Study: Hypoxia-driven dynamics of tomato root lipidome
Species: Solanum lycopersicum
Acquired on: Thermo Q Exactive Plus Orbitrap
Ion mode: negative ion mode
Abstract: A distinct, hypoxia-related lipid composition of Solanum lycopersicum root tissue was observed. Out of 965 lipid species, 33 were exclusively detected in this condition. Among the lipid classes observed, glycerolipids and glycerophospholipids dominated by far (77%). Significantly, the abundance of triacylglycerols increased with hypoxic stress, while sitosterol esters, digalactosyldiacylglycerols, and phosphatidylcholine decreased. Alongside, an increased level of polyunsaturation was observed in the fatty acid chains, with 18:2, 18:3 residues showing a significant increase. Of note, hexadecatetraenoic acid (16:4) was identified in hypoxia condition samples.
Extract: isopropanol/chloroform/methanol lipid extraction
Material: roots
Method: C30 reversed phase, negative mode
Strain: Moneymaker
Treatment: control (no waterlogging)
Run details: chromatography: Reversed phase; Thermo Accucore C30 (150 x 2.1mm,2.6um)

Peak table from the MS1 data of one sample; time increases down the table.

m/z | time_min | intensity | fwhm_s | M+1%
201.8585 | 23.44 | 1.5e5 | 18 | -
158.9675 | 23.44 | 1.5e5 | 19 | -
330.8570 | 23.44 | 1.3e5 | 18 | -
256.9063 | 23.44 | 1.2e5 | 18 | -
119.9230 | 23.44 | 1.1e5 | 21 | -
160.9345 | 23.44 | 1.0e5 | 16 | -
694.6364 | 23.44 | 9.2e4 | 10 | -
274.8960 | 23.44 | 9.0e4 | 19 | -
186.8873 | 23.44 | 8.2e4 | 21 | -
198.8638 | 23.44 | 7.9e4 | 16 | -
695.6388 | 23.44 | 6.9e4 | 8 | -
144.9283 | 23.44 | 6.7e4 | 18 | -
242.9057 | 23.44 | 5.5e4 | 19 | -
712.6460 | 23.44 | 5.4e4 | 6 | -
118.9255 | 23.47 | 3.8e5 | 10 | -
336.8558 | 23.47 | 2.4e5 | 18 | -
112.9809 | 23.47 | 2.3e5 | 12 | -
259.9006 | 23.47 | 2.3e5 | 18 | -
136.8905 | 23.47 | 2.1e5 | 18 | -
333.8561 | 23.47 | 1.6e5 | 18 | -
176.9124 | 23.47 | 1.2e5 | 19 | -
115.9606 | 23.47 | 1.1e5 | 22 | -
214.9088 | 23.47 | 9.4e4 | 18 | -
338.8577 | 23.47 | 9.3e4 | 19 | -
116.9315 | 23.47 | 8.4e4 | 30 | -
332.8551 | 23.47 | 8.3e4 | 18 | -
144.9164 | 23.47 | 8.1e4 | 19 | -
260.8992 | 23.47 | 6.7e4 | 18 | -
111.0074 | 23.47 | 6.0e4 | 63 | -
329.9018 | 23.47 | 5.3e4 | 27 | -
178.8825 | 23.47 | 4.9e4 | 16 | -
115.9160 | 23.50 | 1.4e5 | 11 | -
158.9691 | 23.50 | 1.3e5 | 18 | -
930.7261 | 23.50 | 1.1e5 | 10 | 47
236.9299 | 23.50 | 7.3e4 | 22 | -
288.8651 | 23.50 | 6.3e4 | 18 | -
158.9838 | 23.50 | 5.0e4 | 14 | -
158.8922 | 23.50 | 5.0e4 | 6 | -
724.6467 | 23.52 | 4.1e5 | 9 | 38
838.6309 | 23.52 | 2.6e5 | 9 | 53
792.6345 | 23.52 | 7.0e4 | 9 | -
952.7378 | 23.64 | 6.7e4 | 10 | -
860.6613 | 23.65 | 8.7e4 | 9 | -
176.9125 | 23.69 | 2.2e5 | 3 | -
898.6996 | 23.69 | 1.3e5 | 8 | 69
146.9223 | 23.70 | 4.1e5 | 33 | -
883.6674 | 23.70 | 2.1e5 | 9 | 57
112.9460 | 23.72 | 5.8e4 | 4 | -
975.5633 | 23.76 | 1.3e5 | 10 | 58
974.5639 | 23.76 | 5.4e4 | 10 | -
894.6209 | 23.77 | 7.8e4 | 10 | 35
127.0387 | 23.77 | 7.7e4 | 8 | -
193.9310 | 23.77 | 5.0e4 | 19 | -
353.2124 | 23.80 | 1.3e5 | 32 | -
383.2594 | 23.83 | 4.8e5 | 32 | 30
173.9254 | 23.83 | 6.9e4 | 31 | -
509.4937 | 23.83 | 5.4e4 | 29 | -
597.1888 | 23.85 | 3.3e5 | 26 | -
130.9277 | 23.85 | 3.2e5 | 8 | -
643.1787 | 23.85 | 2.7e5 | 27 | 51
780.6340 | 23.85 | 1.5e5 | 8 | 52
115.9148 | 23.85 | 1.2e5 | 11 | -
127.0388 | 23.85 | 8.2e4 | 28 | -
236.9300 | 23.85 | 7.7e4 | 26 | -
158.8916 | 23.85 | 6.7e4 | 12 | -
100.9245 | 23.88 | 4.5e5 | 26 | -
138.0185 | 23.88 | 3.3e5 | 343 | -
437.2059 | 23.88 | 2.9e5 | 23 | -
101.9227 | 23.88 | 1.6e5 | 23 | -
112.9875 | 23.88 | 1.6e5 | 31 | -
912.6701 | 23.88 | 1.3e5 | 8 | 47
371.2240 | 23.88 | 1.3e5 | 32 | -
145.9257 | 23.88 | 1.3e5 | 24 | -
158.9674 | 23.88 | 1.2e5 | 19 | -
157.9000 | 23.88 | 1.2e5 | 24 | -
115.9228 | 23.88 | 1.1e5 | 26 | -
188.8871 | 23.88 | 1.1e5 | 23 | -
159.0411 | 23.88 | 9.5e4 | 16 | -
134.9265 | 23.88 | 7.9e4 | 24 | -
192.8897 | 23.88 | 6.6e4 | 24 | -
117.9177 | 23.91 | 5.6e5 | 24 | -
118.9254 | 23.91 | 3.5e5 | 24 | -
160.9174 | 23.91 | 3.2e5 | 24 | -
134.9206 | 23.91 | 1.8e5 | 24 | -
160.9901 | 23.91 | 1.2e5 | 21 | -
148.9380 | 23.91 | 1.2e5 | 234 | -
483.1957 | 23.91 | 9.4e4 | 26 | -
135.8936 | 23.91 | 9.2e4 | 23 | -
161.8930 | 23.91 | 8.7e4 | 26 | -
338.8578 | 23.91 | 8.7e4 | 21 | -
178.8825 | 23.91 | 5.7e4 | 23 | -
242.0822 | 23.91 | 5.6e4 | 28 | -
144.9272 | 23.91 | 5.3e4 | 24 | -
112.9954 | 23.91 | 5.1e4 | 30 | -
210.8481 | 23.91 | 5.1e4 | 24 | -
131.9144 | 23.93 | 2.2e5 | 24 | -
136.8904 | 23.93 | 2.2e5 | 23 | -
128.9273 | 23.93 | 1.5e5 | 24 | -
101.9400 | 23.93 | 9.8e4 | 24 | -
115.8782 | 23.93 | 9.3e4 | 26 | -
